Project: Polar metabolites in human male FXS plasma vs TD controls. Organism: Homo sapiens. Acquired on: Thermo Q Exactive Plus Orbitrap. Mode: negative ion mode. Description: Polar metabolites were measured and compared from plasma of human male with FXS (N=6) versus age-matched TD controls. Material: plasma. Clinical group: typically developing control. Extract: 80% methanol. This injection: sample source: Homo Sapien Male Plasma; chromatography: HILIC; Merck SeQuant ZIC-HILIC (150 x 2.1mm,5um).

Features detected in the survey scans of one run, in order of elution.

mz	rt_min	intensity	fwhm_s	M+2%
117.068	6.48	8.9e4	13	-
499.183	6.48	8.6e4	15	-
138.055	6.48	8.3e4	31	-
187.097	6.50	4.9e5	20	-
286.912	6.50	2.8e5	29	-
293.891	6.50	2.4e5	34	16
94.976	6.50	1.4e5	13	-
134.972	6.50	1.2e5	24	-
132.065	6.50	1.1e5	17	-
340.203	6.50	8.5e4	80	-
152.001	6.53	8.1e5	84	-
233.924	6.53	5.3e5	53	-
122.975	6.53	4.6e5	48	-
144.066	6.53	3.4e5	17	-
194.939	6.53	2.6e5	49	-
370.869	6.53	2.5e5	50	20
174.961	6.53	2.0e5	76	-
175.072	6.53	1.4e5	14	-
288.909	6.53	1.4e5	23	-
136.990	6.53	1.0e5	27	-
313.931	6.53	1.0e5	27	-
220.101	6.53	8.4e4	21	-
136.014	6.53	8.2e4	9	-
78.973	6.53	7.4e4	24	-
209.066	6.55	6.3e5	17	-
155.946	6.55	6.1e5	74	-
133.051	6.55	4.0e5	9	-
297.153	6.55	3.3e5	80	-
294.888	6.55	1.8e5	29	-
212.075	6.55	1.8e5	313	-
135.030	6.55	1.6e5	9	-
311.902	6.55	1.6e5	46	-
146.054	6.55	1.2e5	6	-
196.062	6.55	1.2e5	6	-
312.899	6.55	1.1e5	30	-
107.037	6.55	1.1e5	6	-
133.991	6.55	1.0e5	77	-
185.046	6.55	9.0e4	9	-
289.063	6.55	8.6e4	15	-
176.046	6.55	8.3e4	6	-
182.046	6.55	7.1e4	10	-
411.090	6.56	7.7e4	86	-
94.982	6.58	1.8e5	14	-
336.899	6.58	8.7e4	80	-
178.072	6.58	8.4e4	30	-
105.018	6.60	6.1e5	6	-
216.033	6.60	5.3e5	14	-
100.984	6.60	1.0e5	86	-
126.027	6.60	8.1e4	33	-
115.058	6.62	6.8e5	6	-
77.968	6.62	5.1e5	113	-
74.992	6.62	9.3e4	10	-
251.101	6.63	1.1e5	7	-
288.022	6.65	6.0e5	12	-
309.007	6.65	4.5e5	17	59
313.003	6.65	1.9e5	16	-
207.051	6.65	9.0e4	16	-
150.041	6.65	8.0e4	17	-
156.066	6.65	7.1e4	20	-
107.024	6.67	4.4e5	6	-
138.022	6.67	2.3e5	11	-
180.059	6.67	2.0e5	11	-
94.976	6.67	1.8e5	7	-
188.093	6.67	9.7e4	16	-
170.081	6.67	9.6e4	16	-
126.019	6.67	9.0e4	23	-
218.068	6.67	8.2e4	9	-
407.902	6.67	8.1e4	47	-
217.108	6.67	8.0e4	13	-
323.045	6.67	7.8e4	15	-
220.083	6.67	7.7e4	10	-
294.179	6.67	7.6e4	94	-
317.112	6.67	7.5e4	16	-
133.051	6.69	6.7e5	7	-
119.072	6.69	2.5e5	13	-
196.062	6.69	2.3e5	21	-
253.019	6.69	1.8e5	14	-
115.051	6.69	1.4e5	7	-
158.035	6.69	1.2e5	17	-
166.050	6.69	1.0e5	53	-
267.100	6.69	9.9e4	11	-
349.008	6.69	9.4e4	13	-
123.901	6.69	9.1e4	28	-
231.100	6.69	7.4e4	6	-
227.093	6.69	7.2e4	61	-
116.024	6.74	2.6e5	36	-
174.066	6.74	2.2e5	10	-
413.999	6.74	2.1e5	14	10
94.976	6.74	1.7e5	9	-
215.092	6.74	1.5e5	28	-
162.077	6.74	1.3e5	20	-
330.997	6.74	9.1e4	13	-
150.055	6.74	8.9e4	13	-
264.100	6.74	7.2e4	16	-
91.029	6.77	7.8e5	7	-
133.051	6.77	7.0e5	6	-
89.013	6.77	1.7e5	10	-
133.059	6.77	1.7e5	21	-
323.011	6.77	1.4e5	17	-
146.045	6.77	8.3e4	13	-
